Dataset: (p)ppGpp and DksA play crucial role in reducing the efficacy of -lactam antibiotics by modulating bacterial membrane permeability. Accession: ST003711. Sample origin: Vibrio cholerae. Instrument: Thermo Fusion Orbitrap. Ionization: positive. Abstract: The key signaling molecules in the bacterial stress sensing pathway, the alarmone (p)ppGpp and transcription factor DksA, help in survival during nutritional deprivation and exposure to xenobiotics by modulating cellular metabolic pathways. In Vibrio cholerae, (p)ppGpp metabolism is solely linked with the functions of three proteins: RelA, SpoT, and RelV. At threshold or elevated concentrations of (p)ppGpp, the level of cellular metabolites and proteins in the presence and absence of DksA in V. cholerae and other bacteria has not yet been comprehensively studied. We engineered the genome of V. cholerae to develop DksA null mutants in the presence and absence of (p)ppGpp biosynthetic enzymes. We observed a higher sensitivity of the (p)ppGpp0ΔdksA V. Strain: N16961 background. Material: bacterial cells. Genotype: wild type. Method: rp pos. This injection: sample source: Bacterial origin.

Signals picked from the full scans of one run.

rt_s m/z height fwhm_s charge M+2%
38 255.1722 2.9e5 5 - -
38 157.1700 2.2e5 5 - -
38 313.2141 1.2e5 5 - -
40 80.9480 4.8e5 5 - -
40 142.9482 3.4e5 7 - -
40 305.0010 1.1e5 7 - -
42 98.9844 9.2e5 7 - -
42 192.0243 1.8e5 5 - -
42 173.0210 1.8e5 7 - -
42 283.0190 1.6e5 9 - -
42 147.0765 1.4e5 5 - -
42 90.0551 1.2e5 5 - -
42 203.0526 1.2e5 7 - -
42 399.1447 8.3e4 5 - -
42 150.1125 7.2e4 5 - -
42 261.0370 6.6e4 9 - -
43 148.0605 1.7e7 7 1 -
43 130.0501 1.7e6 7 - -
43 170.0425 8.5e5 7 - -
43 102.0551 3.8e5 7 - -
43 84.0445 3.0e5 7 - -
43 120.0656 2.0e5 7 - -
43 118.0864 1.2e5 5 - -
43 449.1160 7.3e4 7 - -
43 291.1299 6.0e4 7 - -
45 490.1767 4.1e5 5 - -
45 176.1030 1.3e5 5 - -
47 365.1055 2.7e5 7 1 -
47 204.0866 1.1e5 11 - -
47 222.0972 7.5e4 7 - -
47 244.0792 7.1e4 5 - -
49 116.0708 9.0e5 5 - -
49 162.0762 8.3e5 9 1 -
49 235.0925 3.2e5 7 - -
49 427.0953 2.5e5 5 - -
49 117.1023 2.3e5 7 - -
49 325.1129 1.9e5 7 - -
49 667.2292 1.8e5 7 1 -
49 428.0368 1.6e5 27 - -
49 360.1501 1.3e5 7 - -
49 829.2820 1.2e5 7 - -
49 649.2186 1.1e5 7 1 -
49 100.0758 1.1e5 7 - -
49 487.1658 1.0e5 7 - -
49 608.0889 1.0e5 12 1 -
49 527.1583 9.6e4 7 - -
49 268.0849 9.4e4 5 - -
49 214.0512 8.4e4 5 - -
49 377.1303 7.1e4 5 - -
49 144.0656 7.0e4 9 - -
49 469.0707 6.1e4 7 - -
49 207.0975 4.9e4 9 - -
49 70.0653 4.8e4 9 - -
50 131.1180 1.7e6 7 - -
50 324.0593 1.1e6 7 - -
50 560.0790 8.6e5 14 1 -
50 291.1187 7.0e5 7 1 -
50 249.1081 9.4e4 5 - -
50 219.0975 7.4e4 5 - -
50 620.1001 6.8e4 9 - -
50 522.2030 6.5e4 7 - -
50 689.2111 5.8e4 7 1 -
50 347.0252 5.3e4 7 - -
50 684.2556 4.8e4 7 - -
52 247.1289 6.9e5 7 - -
52 245.1132 6.6e4 7 - -
52 582.0610 4.8e4 18 1 -
57 157.0108 1.9e5 11 - -
59 189.0733 5.3e4 16 - -
59 218.9812 4.9e4 11 - -
65 79.0214 1.5e6 11 1 5
65 101.0033 3.5e5 9 - -
65 157.0352 6.4e4 9 - -
65 245.1132 5.9e4 11 - -
66 247.1289 5.8e5 11 1 -
66 231.6134 2.3e5 9 2 -
66 462.2196 6.0e4 9 - -
68 152.0568 3.0e5 11 1 -
68 242.5620 1.2e5 9 - -
68 136.0618 5.9e4 16 - -
68 484.1168 5.6e4 9 1 -
72 118.0864 7.4e5 9 1 -
72 72.0809 1.8e5 9 - -
72 240.1078 5.5e4 7 - -
72 349.0676 5.3e4 23 - -
73 348.0706 3.0e6 21 1 1
73 245.0632 2.4e5 11 1 -
73 148.0969 2.0e5 9 - -
73 113.0347 8.4e4 11 - -
73 370.0524 8.2e4 23 1 -
73 695.1335 5.1e4 12 1 -
75 141.9587 6.9e4 339 - -
77 123.0554 2.6e6 9 1 -
79 148.9758 5.8e4 35 - -
79 373.1052 4.8e4 48 - -
80 124.0394 4.1e6 7 1 1
86 139.0503 8.3e4 16 - -
88 150.0585 4.8e5 11 1 5
88 133.0319 7.0e4 11 - -
89 148.9758 7.1e4 11 - -
91 364.0654 5.2e5 16 1 -
93 216.1707 7.4e4 19 - -
93 220.0816 5.8e4 14 - -
95 245.0632 8.1e4 11 1 -
98 137.0460 7.8e5 9 1 -
98 295.0663 5.8e4 9 - -
100 159.0278 1.8e5 11 - -
109 275.1350 4.8e4 19 1 -
111 130.0499 9.7e4 12 - -
116 248.0319 3.0e5 9 1 -
121 332.0755 1.3e5 21 1 -
121 149.9610 9.2e4 170 - -
135 206.0482 2.4e5 11 1 4
137 177.9559 8.3e4 161 - -
150 234.2428 1.0e5 319 - -
155 118.9427 8.8e4 124 - -
157 389.1119 9.7e4 205 - -
164 297.0825 1.4e5 221 1 -
164 73.0650 1.4e5 253 - -
164 89.0599 1.3e5 184 - -
164 102.9704 1.2e5 181 - -
164 148.9758 8.1e4 80 - -
164 462.1467 7.2e4 445 - -
166 153.1276 6.9e5 291 - -
167 221.1537 4.5e5 221 - -
167 223.0637 3.0e5 200 - -
167 373.0982 2.2e5 221 1 -
171 372.1000 2.7e5 221 - -
171 182.0812 2.5e5 11 1 -
176 132.1021 8.2e5 11 1 -
176 86.0966 1.6e5 11 1 -
178 148.9758 7.7e4 9 - -
183 109.1013 9.0e4 363 1 -
185 148.9758 7.8e4 11 - -
190 307.0834 5.1e5 19 2 -
190 613.1594 4.8e4 19 1 -
192 132.1020 1.6e6 9 1 -
192 371.1015 1.3e6 223 - -
192 86.0966 2.7e5 9 1 -
208 81.0700 2.3e5 524 - -
213 148.9758 7.3e4 35 - -
215 268.1042 1.4e6 7 1 -
222 234.0972 7.3e4 44 1 -
224 169.0472 1.0e5 7 - -
224 129.0547 5.2e4 7 - -
228 445.1202 9.1e5 457 1 21
229 162.9914 4.7e4 34 - -
231 261.1445 7.9e4 5 - -
233 284.0991 1.6e6 7 1 -
233 269.0882 1.0e6 7 - -
233 137.0460 9.2e5 7 - -
233 291.0700 4.4e5 7 - -
233 152.0567 2.6e5 7 - -
233 194.1176 1.7e5 27 1 -
233 306.0809 1.2e5 7 1 -
236 148.9758 6.3e4 12 - -
236 403.1276 5.5e4 271 - -
238 247.1289 1.2e5 7 - -
240 219.1339 1.2e5 7 - -
240 376.1018 4.8e4 7 - -
242 375.1147 1.4e5 5 - -
244 137.1327 8.3e5 528 - -
244 148.9758 5.2e4 238 - -
245 228.1161 2.0e5 7 - -
249 263.0698 6.3e5 7 1 -
249 480.1284 9.0e4 12 1 -
251 195.1234 1.1e5 7 - -
252 464.0815 1.8e5 9 1 -
256 116.9860 2.1e5 44 - -
258 162.9914 5.7e4 28 - -
261 597.6782 6.0e5 9 2 -
261 608.6694 1.7e5 9 2 -
261 624.6371 6.5e4 9 2 -
261 619.6604 5.2e4 11 2 -
263 276.1080 1.1e6 5 1 -
263 298.0899 6.7e5 5 - -
263 624.1337 5.1e4 7 1 -
265 318.1660 2.3e5 7 1 -
267 162.9914 5.5e4 9 - -
268 374.6303 5.8e4 7 - -
270 348.1766 6.7e4 7 - -
274 166.0863 2.5e6 7 1 -
274 120.0809 4.0e5 5 - -
277 237.0793 4.7e4 303 - -
282 243.1829 6.8e4 7 - -
284 648.2723 2.6e5 5 1 -
288 163.9767 3.2e5 285 - -
290 354.0789 6.6e4 7 - -
291 255.0588 4.2e5 21 1 -
291 233.0768 2.0e5 21 1 -
291 250.1034 1.0e5 20 1 -
291 215.0662 9.4e4 20 1 -
291 187.0714 5.8e4 20 - -
293 261.1446 9.9e4 11 - -
293 260.1605 6.3e4 11 - -
295 302.1963 3.9e5 7 - -
295 220.1180 2.7e5 7 - -
295 242.1000 1.4e5 7 - -
295 217.1047 4.9e4 7 - -
297 209.0422 4.9e5 7 - -
297 169.0497 3.5e5 7 - -
297 187.0602 9.0e4 7 - -
298 162.9914 6.8e4 32 - -
302 233.1496 9.5e4 7 - -
304 152.0567 1.2e5 7 - -
306 326.1098 2.7e6 7 1 -
306 348.0916 2.6e5 7 - -
309 311.0988 1.0e6 7 1 -
309 137.0459 9.1e4 7 - -
311 719.3094 8.7e5 5 1 8
311 534.2770 2.9e5 7 - -
311 333.0806 2.2e5 7 - -
311 741.2917 8.0e4 5 - -
311 379.1319 6.5e4 5 - -
313 231.1703 8.2e4 5 - -
318 229.1547 1.7e5 9 1 -
320 922.3889 4.8e4 5 - -
325 298.0969 3.2e5 5 - -
329 293.1910 1.0e5 5 - -
332 227.1754 8.3e4 7 - -
332 231.1703 6.7e4 7 - -
332 239.1489 6.2e4 7 - -
332 261.1309 6.0e4 7 - -
334 205.0972 5.8e5 7 1 -
334 188.0706 2.1e5 7 - -
334 167.0131 5.3e4 319 - -
338 125.0390 7.1e4 300 - -
339 149.0026 2.1e5 317 - -
339 362.1923 6.4e4 7 - -
343 174.0220 6.4e4 16 - -
350 371.2169 4.5e5 7 3 -
350 343.7078 1.1e5 7 - -
350 556.3215 1.1e5 5 2 -
354 231.1703 1.9e5 5 - -
364 185.0808 1.6e5 16 1 -
364 207.0628 1.0e5 18 1 -
364 786.1645 7.7e4 7 - -
366 346.1974 1.0e6 7 1 -
366 305.1571 5.6e4 7 - -
366 283.1752 5.0e4 7 - -
366 300.2018 4.8e4 7 - -
391 665.3174 5.9e4 5 - -
394 344.2280 9.3e4 5 - -
394 349.1833 5.7e4 5 - -
396 457.1120 2.1e5 7 - -
400 348.2135 1.6e5 7 3 -
400 377.2242 1.2e5 9 3 -
401 414.8971 5.2e5 7 3 -
401 621.8419 7.1e4 7 2 -
407 245.1860 2.3e5 7 1 -
419 359.2289 9.6e4 5 - -
419 388.2541 8.5e4 7 - -
421 162.9914 7.3e4 260 - -
421 238.0993 6.5e4 5 - -
432 360.2131 1.4e6 7 1 1
432 443.7659 2.0e5 7 2 -
432 127.0754 5.1e4 50 - -
435 432.2804 9.4e4 7 - -
437 446.2608 9.2e4 5 - -
448 239.0890 5.3e4 9 - -
451 490.2695 7.4e4 5 - -
453 241.0683 1.3e5 9 - -
455 236.1129 5.6e4 7 - -
458 520.3329 1.1e5 7 - -
460 182.1903 1.1e5 9 - -
460 231.1704 6.3e4 9 - -
465 197.0785 5.5e4 9 - -
467 564.3591 7.6e4 5 - -
467 183.0628 6.9e4 9 - -
469 111.0806 2.8e5 16 1 -
469 475.3256 5.3e4 5 - -
471 199.0941 2.8e5 11 1 -
471 374.2286 9.6e4 9 - -
471 177.1122 7.0e4 11 - -
474 175.0358 7.9e4 19 - -
474 197.0178 5.7e4 14 - -
478 558.8022 1.3e5 5 2 -
483 141.0911 5.3e4 37 - -
486 487.2189 1.6e6 7 1 -
486 288.2533 6.2e4 12 1 -
488 218.2115 1.7e5 5 - -
488 321.1309 1.7e5 9 1 -
488 299.1489 4.8e4 7 - -
488 167.1042 4.7e4 9 - -
492 142.1227 1.1e5 16 1 -
492 241.2037 7.4e4 7 - -
495 185.1149 9.2e5 9 1 -
495 163.1330 5.1e5 9 1 -
495 107.0704 8.0e4 11 - -
497 651.7276 1.6e5 5 2 -
497 223.1304 1.2e5 9 1 -
497 103.0755 1.1e5 104 1 -
501 469.2770 9.2e4 7 - -
501 290.2690 5.7e4 11 - -
502 211.0941 2.0e5 9 - -
502 217.1435 5.0e4 7 - -
504 265.0696 9.5e4 5 - -
506 217.0471 1.3e5 7 - -
506 163.0390 9.7e4 7 - -
508 197.0784 1.9e5 9 - -
509 163.0754 1.1e5 7 - -
509 185.0573 6.4e4 7 - -
511 787.3927 6.5e4 5 - -
515 83.0857 9.0e4 44 - -
520 139.0754 8.6e4 18 - -
522 213.1098 1.4e7 7 1 1
522 191.1279 7.1e6 7 1 1
522 73.0286 1.4e6 7 1 -
522 208.1545 1.3e6 7 1 -
522 135.0653 3.9e5 7 - -
522 275.0802 3.2e5 7 - -
522 291.0526 1.9e5 7 - -
522 229.0837 1.7e5 7 - -
522 759.1835 1.1e5 11 1 -
522 145.1224 1.0e5 5 - -
522 259.1027 9.6e4 5 - -
522 101.0962 6.9e4 35 - -
522 89.0599 6.8e4 11 - -
522 236.1857 5.3e4 5 - -
524 211.1330 3.6e6 7 1 -
524 233.1150 1.8e6 7 1 -
524 423.2354 4.3e5 7 - -
525 271.0941 3.0e5 7 1 -
525 249.1122 2.0e5 7 1 -
525 266.1388 1.5e5 5 - -
525 203.1067 9.9e4 7 - -
527 257.1359 2.3e5 7 - -
527 252.1806 1.1e5 5 - -
527 235.1541 9.2e4 9 - -
527 225.1097 5.8e4 7 - -
529 116.9861 4.9e5 264 - -
529 118.9791 1.3e5 349 - -
529 261.1097 7.6e4 11 - -
529 317.1411 5.4e4 132 - -
529 239.1279 5.4e4 14 - -
531 179.1067 9.8e4 7 - -
532 117.0911 1.9e5 28 1 -
532 219.0992 9.5e4 7 - -
532 197.1172 7.7e4 7 - -
532 183.0992 7.4e4 7 - -
532 237.1097 7.0e4 7 - -
532 155.1067 5.8e4 48 - -
532 294.1701 5.6e4 11 - -
534 246.2428 1.9e5 9 - -
534 211.1693 1.2e5 12 1 -
534 136.0734 7.8e4 255 - -
534 293.1359 5.2e4 11 - -
536 750.1884 1.9e5 7 1 -
536 87.0442 4.8e4 9 - -
538 193.1587 2.6e5 9 1 -
538 233.1512 2.1e5 9 1 -
538 227.1253 1.9e5 7 - -
538 205.1434 8.1e4 7 - -
539 431.1888 1.1e5 7 - -
541 255.1566 1.1e5 106 - -
541 275.0890 8.0e4 7 - -
543 167.1067 7.4e4 25 - -
543 203.1066 7.4e4 11 - -
545 301.1410 6.3e4 40 1 -
547 297.2400 3.7e5 145 - -
547 283.2244 2.1e5 150 - -
547 169.1223 5.3e4 39 - -
548 193.1587 3.7e5 7 1 -
548 233.1512 2.4e5 7 - -
548 279.1591 2.1e5 356 - -
548 97.1013 7.6e4 21 - -
550 245.0785 9.7e5 7 1 -
550 223.0965 3.5e5 7 - -
550 177.0546 3.4e5 7 - -
550 309.2036 1.1e5 166 - -
550 149.0234 1.1e5 9 - -
550 279.1203 5.8e4 9 - -
550 157.0835 4.8e4 145 - -
552 273.1098 7.2e5 7 1 -
552 213.1461 1.2e5 7 - -
552 298.2433 7.2e4 125 - -
552 225.1097 5.4e4 11 - -
554 268.1544 1.0e6 7 1 -
554 301.1047 2.1e5 7 - -
554 191.1067 1.7e5 14 1 -
554 283.1541 1.4e5 7 - -
554 213.0887 9.7e4 11 - -
554 195.1016 8.6e4 7 - -
554 296.1493 8.1e4 11 - -
554 209.1148 7.3e4 7 - -
554 193.1223 5.3e4 26 - -
555 228.1960 1.5e6 7 1 -
555 255.1594 1.4e6 5 1 -
555 277.1411 1.2e6 5 1 -
555 282.2041 8.1e5 7 - -
555 272.1857 6.4e5 5 1 -
555 250.1778 2.7e5 7 - -
555 482.3242 1.4e5 30 - -
555 197.1536 9.4e4 16 - -
555 219.1355 7.4e4 14 - -
557 158.1541 1.6e6 7 1 -
557 180.1359 3.5e5 7 - -
557 247.1304 2.7e5 9 1 -
557 193.1199 1.4e5 7 - -
557 242.1751 1.3e5 11 - -
